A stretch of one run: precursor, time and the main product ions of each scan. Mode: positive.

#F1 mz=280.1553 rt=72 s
MZ, abundance
180.0541, 100
255.8757, 34
181.9881, 12
153.0185, 11
262.0965, 9
256.9804, 8
148.0615, 8
249.0503, 7
248.1189, 6
207.9098, 5
252.1240, 5
178.0257, 4
150.0031, 4

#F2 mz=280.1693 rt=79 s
MZ, abundance
180.0417, 100
207.9048, 28
237.9046, 15
255.8988, 13
153.0197, 12
182.0521, 12
256.9523, 10
256.2657, 8
230.0789, 7

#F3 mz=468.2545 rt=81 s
MZ, abundance
329.9811, 100
300.0262, 39
449.9746, 26
331.0192, 22
448.9822, 20
451.0358, 19
436.8862, 18
427.9875, 13
379.8838, 12
437.9513, 10
438.9969, 9
452.1275, 9
440.0201, 9
442.2186, 8
414.7468, 8
300.9932, 8
409.8839, 8
377.9752, 8
406.7533, 8
445.8885, 7
421.0478, 7
338.0377, 6
358.0228, 6
293.0612, 6
310.0710, 6
424.0737, 6
298.9623, 6
447.8540, 6
319.9566, 6
415.8088, 6
375.9961, 6
280.0045, 5
439.3029, 5
408.0527, 5
334.0727, 5
338.8723, 5

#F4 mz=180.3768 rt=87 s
MZ, abundance
153.0041, 100
148.0205, 58
158.9074, 50
107.0618, 37
149.9546, 23
135.9750, 23
138.0844, 22
119.9593, 17
155.8963, 16
111.0847, 14
160.1181, 13
123.0478, 13
162.9922, 12

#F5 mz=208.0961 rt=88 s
MZ, abundance
179.9335, 100
190.9806, 31
181.8898, 18
175.8655, 14
179.1289, 13
189.1198, 13
135.9853, 12
151.0529, 11
147.0826, 10
149.1024, 10
195.8973, 9
190.0125, 9
164.8965, 9

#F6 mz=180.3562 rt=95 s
MZ, abundance
153.0017, 100
160.9557, 77
163.8920, 72
177.8654, 61
120.0042, 58
159.9200, 53
160.1199, 44
139.0097, 26
158.8845, 24

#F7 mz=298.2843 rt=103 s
MZ, abundance
280.0473, 100
136.0414, 74
180.0423, 50
279.3181, 8
163.0277, 5
281.0427, 5

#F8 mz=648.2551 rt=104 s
MZ, abundance
391.9472, 100
392.9410, 39
334.9631, 22
364.9512, 21
333.9216, 11
361.9404, 11
519.9600, 9
319.9291, 8
335.9879, 8
393.9154, 7
311.9510, 7
310.9437, 7
495.1056, 7
461.0207, 6
350.9402, 5
488.9637, 5
389.9958, 5
605.0869, 5
322.0790, 5
628.8660, 5
512.9888, 5
405.0259, 4
362.9515, 4
360.9539, 4
638.2953, 4

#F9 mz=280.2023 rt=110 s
MZ, abundance
180.0229, 100
153.0320, 16
182.0392, 13
248.0788, 7
264.9090, 5
252.1519, 5
137.0857, 4

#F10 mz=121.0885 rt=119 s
MZ, abundance
118.9578, 100

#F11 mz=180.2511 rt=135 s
MZ, abundance
121.0540, 100
138.1072, 38
159.9060, 29
122.9389, 8
152.8633, 8
147.9520, 7
155.8968, 6
153.1715, 6
158.8374, 5

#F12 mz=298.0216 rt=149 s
MZ, abundance
280.0402, 100
180.0271, 47
164.0913, 13

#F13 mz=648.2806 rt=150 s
MZ, abundance
391.9586, 100
392.9305, 21
334.9044, 17
365.0088, 13
333.9523, 10
362.9626, 9
361.9157, 9
310.9341, 9
631.1971, 7
521.0043, 6
616.6299, 6
414.9603, 5
389.9572, 5
629.7643, 5
337.0213, 5
492.0441, 5
629.3300, 5
307.9533, 5
519.9933, 4
489.0480, 4
396.9222, 4

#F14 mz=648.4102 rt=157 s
MZ, abundance
391.9360, 100
392.9238, 32
334.9318, 22
364.9610, 21
307.9521, 9
333.9567, 7
362.9252, 7
520.0326, 7
521.0020, 7
629.9708, 6
391.1002, 6
361.9149, 6
599.8044, 6
352.0334, 6
321.9758, 5
393.8893, 5
311.0142, 5
312.0018, 5
617.0809, 4
602.9299, 4
337.0192, 4
584.1426, 4
630.9886, 4

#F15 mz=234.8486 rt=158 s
MZ, abundance
191.0688, 100
159.0608, 84
189.0903, 82
205.0033, 65
215.0104, 63
175.0733, 48
174.1124, 43
188.0502, 43
217.0063, 42
216.0158, 36
185.0525, 36
147.1000, 33
123.0763, 31
131.0544, 27
203.0262, 26
176.0656, 22
206.9249, 18
217.2491, 18
218.0215, 17
139.1244, 17
118.1472, 16
177.0818, 15
157.0935, 14
146.9035, 13
170.0836, 13
119.0956, 11
232.9865, 11
172.8222, 11
162.0316, 11
210.9586, 10
173.0619, 10
109.1133, 10
163.0759, 9
142.8970, 9

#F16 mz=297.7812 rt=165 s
MZ, abundance
280.0542, 100
164.0641, 67
180.0195, 50
165.0966, 6

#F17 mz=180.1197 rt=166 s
MZ, abundance
159.9728, 100
153.0768, 41
136.0656, 40
158.8968, 37
161.9254, 16
120.9671, 15
140.9281, 13
119.9179, 9
123.0813, 9
120.0529, 6
148.1232, 6
107.0062, 5
161.0067, 5

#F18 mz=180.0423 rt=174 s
MZ, abundance
160.0125, 100
153.0421, 29
162.0152, 13
122.1468, 11
148.9514, 10
110.9902, 9
136.0219, 7
150.0444, 7
119.9547, 5
158.9343, 5

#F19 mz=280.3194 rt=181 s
MZ, abundance
180.0385, 100
182.0204, 13
153.0533, 12
249.0634, 6
252.1014, 6
137.0885, 4

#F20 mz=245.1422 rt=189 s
MZ, abundance
120.0852, 100
217.0615, 62
215.0538, 52
186.0991, 44
135.0194, 20
226.0284, 17
207.9781, 14
188.0409, 13
201.0403, 12
219.8628, 12
169.1935, 11
168.1273, 11
188.9513, 11
242.8993, 10
142.9735, 10
150.9335, 10
170.9847, 10
125.1144, 9
179.0841, 9
223.8656, 9
150.0533, 9
135.8342, 9
121.0670, 9
137.9887, 8
172.9873, 8
218.1777, 7
213.0124, 7
161.1346, 7
211.1548, 7
216.0537, 6

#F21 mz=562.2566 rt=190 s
MZ, abundance
433.9961, 100
434.9893, 27
404.0287, 13
544.0785, 10
375.9910, 8
405.0147, 7
435.9555, 6
513.0505, 6
531.0250, 5
432.0178, 4
444.0159, 4

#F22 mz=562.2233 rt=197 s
MZ, abundance
434.0056, 100
435.0163, 29
376.0137, 12
544.0173, 12
403.9714, 11
404.9773, 9
502.9793, 9
545.0161, 9
546.1298, 6
513.0879, 5
377.0031, 5
435.9823, 5
384.9284, 4

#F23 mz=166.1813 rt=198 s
MZ, abundance
145.8946, 100
122.0084, 94
148.8937, 84
146.9592, 47

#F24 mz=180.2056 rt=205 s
MZ, abundance
159.8828, 100
170.9280, 77
160.1689, 77
161.0149, 65
152.9906, 61
147.0515, 58
119.9866, 53
177.9636, 41
149.9899, 36
152.1464, 23

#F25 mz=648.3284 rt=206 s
MZ, abundance
391.9738, 100
392.9363, 32
364.9546, 22
334.9367, 21
628.7327, 12
602.9058, 11
629.1055, 11
629.7963, 10
333.9207, 10
361.9233, 10
617.0961, 9
630.1167, 8
413.1555, 8
362.9182, 7
611.2163, 7
489.0342, 6
443.0774, 6
310.8644, 6
320.9628, 6
415.0560, 6
519.0359, 6
389.9512, 6
352.0330, 6
280.8548, 5
454.0434, 5
572.7623, 5
441.9621, 5
370.8788, 5
393.8223, 5
334.2133, 5
521.0876, 5
589.7820, 5
350.9383, 5
520.0941, 5
630.9734, 5
264.9405, 5

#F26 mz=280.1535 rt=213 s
MZ, abundance
180.0391, 100
120.0871, 11
182.0356, 10
153.0008, 9
137.0074, 6
248.0791, 4
252.1290, 4
250.0564, 4

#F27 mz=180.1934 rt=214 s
MZ, abundance
159.9102, 100
153.0430, 85
149.0334, 44
158.9100, 43
152.0530, 33
132.0529, 28
136.0439, 23
119.0529, 22
160.1670, 16
123.1158, 15
161.9404, 14

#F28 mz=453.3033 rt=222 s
MZ, abundance
300.0532, 100
435.1189, 70
436.1187, 24
301.0733, 21
317.9926, 7
274.1090, 4

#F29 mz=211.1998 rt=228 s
MZ, abundance
183.1407, 100
136.0444, 89
191.9701, 72
193.0465, 71
168.0544, 52
135.0548, 50
167.0814, 46
147.0254, 41
193.9820, 33
191.0182, 32
168.9281, 30
158.0218, 25
181.0163, 24
154.0523, 24
149.9852, 20
115.0430, 20
148.9593, 17
176.0222, 17
194.2165, 16
133.0223, 14
109.0526, 12
147.1880, 12

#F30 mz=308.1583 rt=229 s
MZ, abundance
193.0105, 100
231.0747, 80
290.0814, 72
266.0863, 44
263.0763, 43
282.9363, 36
249.0600, 34
291.0517, 34
247.9588, 32
289.0729, 28
288.0024, 25
273.0879, 24
283.9612, 18
140.1161, 17
275.9468, 16
286.0751, 13
277.0359, 11
194.0135, 9
116.1291, 9
288.1635, 8
181.0039, 8
163.9705, 7
232.0450, 7
264.9740, 7
158.0672, 7
163.0441, 7
283.3207, 7
250.1370, 7
305.9678, 6
180.0297, 6
210.0165, 6
263.9815, 6
224.0294, 6
150.0410, 5
179.1456, 5
165.0261, 5

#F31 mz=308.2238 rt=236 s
MZ, abundance
290.0816, 100
289.0255, 58
193.0092, 56
266.0883, 54
287.9906, 50
291.0739, 31
249.0628, 30
231.0071, 27
263.1524, 26
273.0923, 24
239.0096, 22
145.9692, 20
283.8586, 18
264.0832, 17
258.0497, 15
248.0337, 15
271.1001, 14
245.8920, 13
270.0935, 13
228.0982, 12
261.0720, 12
275.0810, 11
211.1245, 11
169.0212, 11
165.0145, 10
128.0219, 10
162.0218, 10
248.2029, 10
256.1763, 10
279.1802, 10
271.9828, 10
218.9814, 9
245.0183, 9
278.0227, 9
205.0834, 9
197.9774, 9

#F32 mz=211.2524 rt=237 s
MZ, abundance
193.0337, 100
191.1102, 21
148.9723, 13
131.0647, 13
167.0436, 11
181.1760, 11
104.9904, 10
175.1887, 10
166.0779, 8
185.8295, 8
138.0944, 8
165.0378, 7
192.0137, 7
193.9257, 7
163.0533, 6
136.0220, 5
182.9274, 5
121.1014, 5
125.1112, 5
168.9845, 5
125.9291, 4
206.8344, 4

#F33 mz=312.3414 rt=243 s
MZ, abundance
177.0438, 100
188.0128, 79
145.0537, 78
295.0550, 29
294.0740, 21
281.0198, 15
293.1213, 12
178.0134, 11
296.0178, 10
175.0573, 8
117.0959, 8
231.0846, 5
206.0580, 5
285.1260, 5
283.0602, 4
284.9102, 4
237.1005, 4

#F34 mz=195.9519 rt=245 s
MZ, abundance
134.9829, 100
175.8756, 98
178.0218, 51
176.8669, 44
166.0842, 33
177.0962, 33
185.0218, 31
138.1753, 30
134.1092, 28
172.8374, 25
166.9592, 21
155.9274, 15

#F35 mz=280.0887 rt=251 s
MZ, abundance
180.0401, 100
120.0569, 33
261.0628, 18
137.0777, 12
260.0670, 11
153.0266, 11
182.0041, 10
233.0947, 9
262.0932, 8
230.0667, 6
262.9535, 6
181.0824, 5
153.9610, 4
179.1526, 4

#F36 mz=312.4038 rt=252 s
MZ, abundance
177.0285, 100
293.1086, 95
188.0074, 53
144.9968, 52
295.0228, 41
294.0553, 35
281.0838, 23
274.9716, 20
264.9698, 16
263.0264, 15
277.0912, 14
172.1100, 13
310.2701, 13
275.2307, 11
292.2003, 11
276.0685, 11
246.9465, 10
226.9255, 10
269.0406, 10
137.0493, 10
282.9044, 10
253.0385, 9
291.9128, 9
221.9899, 9
117.0255, 9
111.0546, 9
268.0339, 9
266.9663, 8
289.8802, 8
285.0994, 8
282.0477, 8

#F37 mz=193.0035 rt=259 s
MZ, abundance
172.9268, 100
163.9774, 97
173.1487, 92
120.0842, 85
132.9905, 55
145.0843, 18
190.8963, 10
167.8603, 8

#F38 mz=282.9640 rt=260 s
MZ, abundance
161.0219, 100
181.0442, 33
255.0634, 20
223.0659, 20
147.0452, 18
179.9907, 10
264.9945, 10
263.9584, 9
238.9600, 8
237.0307, 8
247.1274, 8
263.1255, 7
211.0390, 6
154.0220, 5
265.2459, 5
240.9838, 4

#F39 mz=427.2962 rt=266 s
MZ, abundance
291.0489, 100
259.0245, 46
409.0281, 23
292.0459, 14
273.0957, 10
193.0244, 10
260.0435, 6
410.0399, 5
194.9706, 4

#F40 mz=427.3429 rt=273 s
MZ, abundance
291.0520, 100
259.0108, 52
409.0316, 46
279.0089, 18
410.0326, 17
292.0818, 12
273.0952, 12
390.9940, 11
381.0094, 9
260.9531, 8
131.0334, 6
363.0491, 6
260.0767, 5
123.0746, 5
193.0644, 5
411.0898, 4

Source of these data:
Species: Fungi
Instrument: amaZon X
Preparation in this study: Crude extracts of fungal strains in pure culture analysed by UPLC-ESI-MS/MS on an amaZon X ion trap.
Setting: root endosphere isolate
Material: crude extract of pure fungal culture
Method: UPLC-ESI-MS/MS, amaZon X
Title: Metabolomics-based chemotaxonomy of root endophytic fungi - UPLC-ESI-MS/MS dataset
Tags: Endophytes, Fungi
Accession: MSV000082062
